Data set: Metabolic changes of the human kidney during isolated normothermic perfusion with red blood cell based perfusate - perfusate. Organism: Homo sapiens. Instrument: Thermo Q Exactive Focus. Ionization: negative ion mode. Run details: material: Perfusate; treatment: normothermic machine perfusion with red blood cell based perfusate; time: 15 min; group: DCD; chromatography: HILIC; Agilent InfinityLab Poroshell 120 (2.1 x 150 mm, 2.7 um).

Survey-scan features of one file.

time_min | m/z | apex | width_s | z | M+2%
14.85 | 174.908 | 4.3e4 | 6 | - | -
14.86 | 76.970 | 6.4e4 | 6 | - | -
14.86 | 174.895 | 2.0e5 | 7 | - | -
14.86 | 113.024 | 3.1e4 | 18 | - | -
14.89 | 174.894 | 2.0e5 | 10 | - | -
14.89 | 119.000 | 4.9e4 | 10 | - | -
14.95 | 78.958 | 1.9e5 | 11 | - | -
14.95 | 175.017 | 2.0e5 | 5 | - | -
14.95 | 111.000 | 5.9e4 | 26 | - | -
14.95 | 119.069 | 5.3e4 | 2 | - | -
14.97 | 125.900 | 4.1e4 | 8 | - | -
14.97 | 156.895 | 3.1e4 | 14 | - | -
14.97 | 76.970 | 5.7e4 | 3 | - | -
14.98 | 119.070 | 4.5e4 | 2 | - | -
15.01 | 175.018 | 1.9e5 | 3 | - | -
15.01 | 175.006 | 3.8e4 | 11 | - | -
15.02 | 84.009 | 4.9e4 | 18 | - | -
15.03 | 78.958 | 1.9e5 | 7 | - | -
15.03 | 196.903 | 3.2e4 | 9 | - | -
15.03 | 76.970 | 6.0e4 | 4 | - | -
15.04 | 175.020 | 1.7e5 | 4 | - | -
15.04 | 119.001 | 4.9e4 | 6 | - | -
15.04 | 174.895 | 1.8e5 | 4 | - | -
15.06 | 92.034 | 2.1e5 | 137 | - | -
15.07 | 96.977 | 7.8e4 | 28 | - | -
15.09 | 118.999 | 4.6e4 | 6 | - | -
15.09 | 125.900 | 3.7e4 | 6 | - | -
15.09 | 78.958 | 1.9e5 | 3 | - | -
15.09 | 76.970 | 5.6e4 | 2 | - | -
15.12 | 76.970 | 6.0e4 | 3 | - | -
15.17 | 119.070 | 4.9e4 | 9 | - | -
15.18 | 174.907 | 4.6e4 | 8 | - | -
15.19 | 175.004 | 3.4e4 | 15 | - | -
15.22 | 174.893 | 1.6e5 | 6 | - | -
15.22 | 125.900 | 4.0e4 | 8 | - | -
15.23 | 140.986 | 7.5e4 | 66 | - | -
15.25 | 78.958 | 1.9e5 | 6 | - | -
15.25 | 175.017 | 1.7e5 | 3 | - | -
15.25 | 119.069 | 5.3e4 | 9 | - | -
15.26 | 175.019 | 1.9e5 | 21 | - | -
